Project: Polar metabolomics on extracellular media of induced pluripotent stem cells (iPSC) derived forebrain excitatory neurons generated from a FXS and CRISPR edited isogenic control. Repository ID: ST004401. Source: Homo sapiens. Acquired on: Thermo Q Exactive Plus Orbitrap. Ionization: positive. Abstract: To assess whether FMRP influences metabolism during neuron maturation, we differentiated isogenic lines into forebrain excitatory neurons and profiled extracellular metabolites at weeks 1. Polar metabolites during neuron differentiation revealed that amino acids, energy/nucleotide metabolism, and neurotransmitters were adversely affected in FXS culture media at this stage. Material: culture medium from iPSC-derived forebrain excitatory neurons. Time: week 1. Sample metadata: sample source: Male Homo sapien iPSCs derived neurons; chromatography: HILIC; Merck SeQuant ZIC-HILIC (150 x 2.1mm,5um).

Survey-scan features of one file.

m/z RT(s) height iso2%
222.112 364 7.7e4 -
121.040 365 3.6e5 -
158.096 365 2.2e5 -
494.158 365 1.6e5 -
203.082 365 1.3e5 -
140.047 365 8.0e4 -
96.045 365 7.5e4 -
88.113 365 7.1e4 -
152.071 365 7.0e4 -
175.098 365 6.8e4 -
195.080 365 6.6e4 -
182.079 365 6.4e4 -
108.069 365 6.2e4 -
157.076 366 3.2e5 -
513.209 366 2.3e5 -
175.087 366 1.9e5 -
137.082 366 1.6e5 -
168.150 366 1.6e5 -
136.087 366 1.6e5 -
244.118 366 1.4e5 -
121.076 366 1.4e5 -
168.077 366 1.1e5 -
212.105 366 1.1e5 -
138.055 366 8.8e4 -
318.095 366 7.5e4 -
263.132 366 6.4e4 -
229.097 366 6.4e4 -
416.373 366 6.3e4 -
114.128 366 5.0e4 -
110.072 368 3.7e5 -
183.092 368 3.1e5 -
140.082 368 2.3e5 -
122.071 368 1.7e5 -
153.102 368 1.6e5 -
200.128 368 1.4e5 -
166.098 368 1.3e5 -
172.097 368 1.1e5 -
215.094 368 8.1e4 -
284.197 368 7.8e4 -
244.092 368 7.7e4 -
232.040 368 7.1e4 -
168.113 368 6.7e4 -
259.190 368 6.7e4 -
72.045 368 5.5e4 -
167.118 368 5.4e4 -
154.123 368 4.9e4 -
182.118 368 4.7e4 -
174.055 368 4.6e4 -
112.051 369 3.2e5 -
160.097 369 2.8e5 -
226.107 369 2.2e5 -
266.074 369 1.6e5 -
173.071 369 1.6e5 -
372.319 369 1.4e5 -
196.097 369 1.4e5 -
184.072 369 9.1e4 -
191.081 369 7.5e4 -
261.121 369 6.7e4 -
217.061 369 6.2e4 -
167.082 369 4.8e4 -
477.163 369 4.6e4 -
129.055 369 4.1e4 -
146.980 371 1.9e5 -
101.108 371 1.8e5 -
145.097 371 1.7e5 -
156.991 371 1.6e5 -
160.060 371 1.4e5 -
125.038 371 1.2e5 -
133.076 371 1.2e5 -
215.081 371 9.4e4 -
324.103 371 9.1e4 -
216.123 371 7.3e4 -
213.160 371 7.0e4 -
176.066 371 4.8e4 -
149.096 371 4.0e4 -
164.107 371 4.0e4 -
202.180 372 2.0e5 -
141.102 372 1.7e5 -
126.066 372 1.5e5 -
118.082 372 1.2e5 -
210.134 372 9.2e4 -
133.097 372 7.1e4 -
185.107 372 5.9e4 -
117.066 372 5.7e4 -
111.056 374 4.7e5 -
193.134 374 2.3e5 -
199.087 374 1.6e5 -
155.081 374 8.9e4 -
115.050 374 5.7e4 -
201.160 374 4.3e4 -
184.108 374 4.1e4 -
235.090 374 3.6e4 -
323.062 374 3.5e4 -
97.076 375 4.3e5 -
145.134 375 3.0e5 -
99.056 375 2.0e5 -
114.066 375 1.3e5 -
228.232 375 1.1e5 -
126.055 375 1.0e5 -
204.066 375 9.9e4 -
